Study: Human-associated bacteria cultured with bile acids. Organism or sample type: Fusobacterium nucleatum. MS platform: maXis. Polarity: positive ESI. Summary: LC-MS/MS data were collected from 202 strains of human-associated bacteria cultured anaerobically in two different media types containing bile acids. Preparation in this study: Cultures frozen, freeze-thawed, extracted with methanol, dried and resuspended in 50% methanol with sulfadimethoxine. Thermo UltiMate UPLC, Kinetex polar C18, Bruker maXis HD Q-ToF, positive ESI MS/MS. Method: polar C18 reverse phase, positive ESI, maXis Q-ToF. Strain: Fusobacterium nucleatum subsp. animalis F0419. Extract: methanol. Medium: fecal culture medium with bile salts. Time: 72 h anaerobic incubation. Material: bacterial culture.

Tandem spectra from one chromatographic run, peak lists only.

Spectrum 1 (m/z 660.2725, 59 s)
246.134 100
200.128 25
97.028 15
264.145 14
247.135 14
228.123 14
218.139 10
133.049 7
211.059 7
378.173 7

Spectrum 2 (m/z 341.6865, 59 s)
329.197 100
175.119 88
136.062 61
127.086 61
84.081 53
101.069 46
181.101 40
198.118 38
255.142 35
173.095 27

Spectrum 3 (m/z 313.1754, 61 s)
175.121 100
84.080 90
255.145 87
155.082 73
127.087 66
272.169 58
181.096 57
171.107 52
84.044 51
112.050 49

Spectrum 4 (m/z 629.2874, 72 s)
501.230 100
331.161 33
185.091 32
502.234 24
332.172 22
501.182 21
171.071 21
127.083 15
448.207 15
388.177 14

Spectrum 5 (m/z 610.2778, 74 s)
286.141 100
127.088 84
155.080 59
171.079 46
189.088 45
86.059 21
325.147 20
564.290 20
489.734 18
136.060 18

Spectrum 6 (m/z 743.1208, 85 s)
622.030 100
122.094 17
105.071 16
623.037 13
136.063 7
621.969 6
106.075 6
156.087 6
540.012 6
517.706 6

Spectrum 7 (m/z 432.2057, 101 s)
280.118 100
234.115 37
281.121 23
262.110 18
412.160 8
235.117 8
132.079 7
366.152 7
91.055 6
318.123 6

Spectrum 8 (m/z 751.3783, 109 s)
751.376 100
451.194 16
380.165 15
283.098 14
301.188 13
728.939 12
470.291 12
562.558 11
75.930 10
603.418 10

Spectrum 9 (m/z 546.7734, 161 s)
188.070 100
205.098 28
183.149 25
211.144 19
159.090 16
189.077 15
217.082 12
84.080 10
318.179 10
415.233 10

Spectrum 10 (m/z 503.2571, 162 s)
188.072 100
205.097 34
86.095 20
159.091 19
183.149 18
84.080 14
146.059 14
415.231 13
104.052 13
129.104 12

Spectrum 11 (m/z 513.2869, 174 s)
245.115 100
171.152 33
455.266 30
342.183 20
472.294 20
427.268 16
167.117 15
199.144 14
120.081 13
246.117 12

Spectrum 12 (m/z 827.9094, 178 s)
245.184 100
183.151 40
230.117 35
86.095 32
762.858 24
399.184 23
517.227 21
212.105 21
133.059 20
129.101 20

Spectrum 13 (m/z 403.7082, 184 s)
120.080 100
166.087 40
227.103 34
199.107 30
169.098 29
316.164 21
217.132 19
245.130 19
298.151 14
141.102 13

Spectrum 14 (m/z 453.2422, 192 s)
120.081 100
217.134 62
227.103 62
166.087 58
245.129 44
199.109 30
268.167 25
326.176 23
228.107 18
143.117 18

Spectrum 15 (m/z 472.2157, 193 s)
326.144 100
398.685 56
399.184 27
120.080 25
340.144 20
327.150 19
285.126 19
275.126 17
317.138 16
399.682 14

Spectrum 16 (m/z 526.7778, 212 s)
120.080 100
247.143 34
166.085 33
169.094 30
227.099 24
199.108 24
245.136 21
326.179 20
217.131 18
265.150 17

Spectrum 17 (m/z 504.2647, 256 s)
504.265 100
486.252 20
487.252 4
408.917 3
409.269 3
281.138 3
327.026 3
377.157 3
262.090 3
198.964 3

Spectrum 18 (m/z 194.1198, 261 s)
135.045 100
107.049 53
175.123 11
188.925 10
194.119 9
132.069 8
77.033 8
108.052 7
115.993 7
136.021 6

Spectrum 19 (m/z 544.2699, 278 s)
544.271 100
330.845 23
134.926 16
233.067 15
83.048 15
364.344 14
442.901 14
121.029 13
458.938 12
329.852 12

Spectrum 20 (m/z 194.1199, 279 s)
135.045 100
107.049 22
194.121 20
170.915 14
136.045 12
168.929 11
135.022 8
93.066 7
107.085 7
135.091 7

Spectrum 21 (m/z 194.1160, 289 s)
135.043 100
107.049 51
136.050 15
136.930 10
157.007 7
169.074 6
80.056 6
89.962 5
123.071 5
170.915 5

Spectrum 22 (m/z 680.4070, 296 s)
355.264 100
373.274 39
356.269 35
447.249 16
428.270 16
465.256 14
437.271 12
374.273 10
211.143 8
632.928 7

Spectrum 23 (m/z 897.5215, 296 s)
489.237 100
491.235 38
490.237 29
453.256 17
431.276 16
355.267 11
356.267 5
432.278 5
454.260 5
651.901 5

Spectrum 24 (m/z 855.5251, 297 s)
855.529 100
447.243 57
465.255 56
466.254 34
414.307 13
355.264 13
483.266 12
431.273 8
652.397 7
646.343 6

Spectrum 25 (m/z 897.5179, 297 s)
489.235 100
491.235 37
490.238 18
453.263 12
856.532 10
431.275 9
492.242 8
493.248 8
355.266 7
897.522 6

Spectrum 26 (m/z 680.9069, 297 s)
355.266 100
356.266 59
373.273 51
465.256 23
374.280 22
437.272 19
419.259 17
632.929 13
614.899 12
456.751 11

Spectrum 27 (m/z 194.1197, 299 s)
135.045 100
107.048 72
108.052 14
136.048 11
157.989 7
106.073 7
136.928 7
105.042 6
120.055 6
90.904 6

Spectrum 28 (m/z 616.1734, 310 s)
540.005 100
616.178 73
557.163 62
478.006 30
291.938 28
475.994 22
558.014 19
391.977 18
329.962 17
457.974 17

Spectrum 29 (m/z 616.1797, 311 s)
540.002 100
616.171 46
475.988 42
557.163 39
558.158 34
247.930 29
413.979 26
438.827 23
176.909 22
174.883 21

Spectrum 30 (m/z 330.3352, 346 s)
330.339 100
106.087 15
88.075 15
175.920 11
274.924 11
194.913 11
245.827 10
181.058 10
117.935 7
102.090 7
